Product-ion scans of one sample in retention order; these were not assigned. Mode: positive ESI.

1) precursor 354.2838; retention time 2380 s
-----
103.0433  100,
119.1511  1,
175.0791  61,
270.0723  1,
294.0263  2,
296.2902  3,
319.3087  1,
337.3293  35
-----

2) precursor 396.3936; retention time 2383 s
-----
295.1956  7,
322.6915  6,
336.7829  19,
338.3503  9,
340.2191  7,
352.2990  6,
360.4197  11,
361.3357  14,
378.4402  100,
379.4220  39
-----

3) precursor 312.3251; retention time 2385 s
-----
156.0002  12,
183.1653  8,
193.8180  13,
227.0114  22,
252.2961  14,
253.3117  7,
256.1733  24,
284.3352  17,
294.3461  100,
295.3477  18
-----

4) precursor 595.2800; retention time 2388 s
-----
239.2027  37,
322.1222  28,
510.3259  9,
535.4155  22,
537.1798  12,
539.3757  10,
551.2780  7,
576.8759  14,
577.6459  38,
578.3228  100
-----

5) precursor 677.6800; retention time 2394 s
-----
321.3837  2,
338.3820  49,
339.3990  100,
340.3960  50,
341.1658  1,
617.8002  1,
659.5973  4
-----

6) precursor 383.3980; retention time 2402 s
-----
271.2784  19,
285.3214  65,
299.2065  12,
323.2069  30,
324.3592  12,
325.2097  15,
337.2777  11,
347.3812  22,
365.2457  100,
366.4162  12
-----

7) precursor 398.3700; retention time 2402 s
-----
86.0863  5,
128.1073  23,
212.0141  6,
299.2224  37,
338.3519  100,
340.2149  9,
352.3974  11,
362.4362  6,
380.3068  67,
381.4008  46
-----

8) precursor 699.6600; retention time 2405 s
-----
579.6712  35,
601.6223  100,
602.6007  29,
614.5050  22,
615.3649  15,
639.4856  14,
641.6345  18,
681.3830  32,
682.5306  55,
691.9949  12
-----

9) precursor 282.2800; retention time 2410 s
-----
128.1108  4,
135.1704  4,
149.1581  4,
156.1644  4,
212.2438  4,
222.2256  9,
240.2867  5,
247.2864  54,
264.3335  13,
265.3036  100
-----

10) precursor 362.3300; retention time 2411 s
-----
262.1100  10,
302.1003  47,
302.8798  18,
304.1943  14,
306.2246  37,
307.0870  22,
318.3103  13,
340.7137  12,
344.2608  61,
345.2299  100
-----

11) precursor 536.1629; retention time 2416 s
-----
149.0444  51,
167.0549  20,
221.0836  9,
223.0626  9,
281.0501  57,
299.0607  100,
341.0166  7,
344.9753  21,
359.0274  15,
415.0350  42
-----

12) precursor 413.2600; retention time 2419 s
-----
255.2493  23,
301.1335  88,
313.2673  17,
353.1874  19,
355.2039  13,
370.9460  15,
377.4275  13,
394.4149  30,
395.4408  100,
396.4103  35
-----

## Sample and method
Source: Homo sapiens
Instrument: LTQ Orbitrap Velos
This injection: time: 48 h; treatment: mock infection; material: primary human airway epithelial cells; extract: MPLEx chloroform/methanol, organic phase; method: lipidomics, positive mode, LTQ Orbitrap Velos, HSS T3 column
Dataset: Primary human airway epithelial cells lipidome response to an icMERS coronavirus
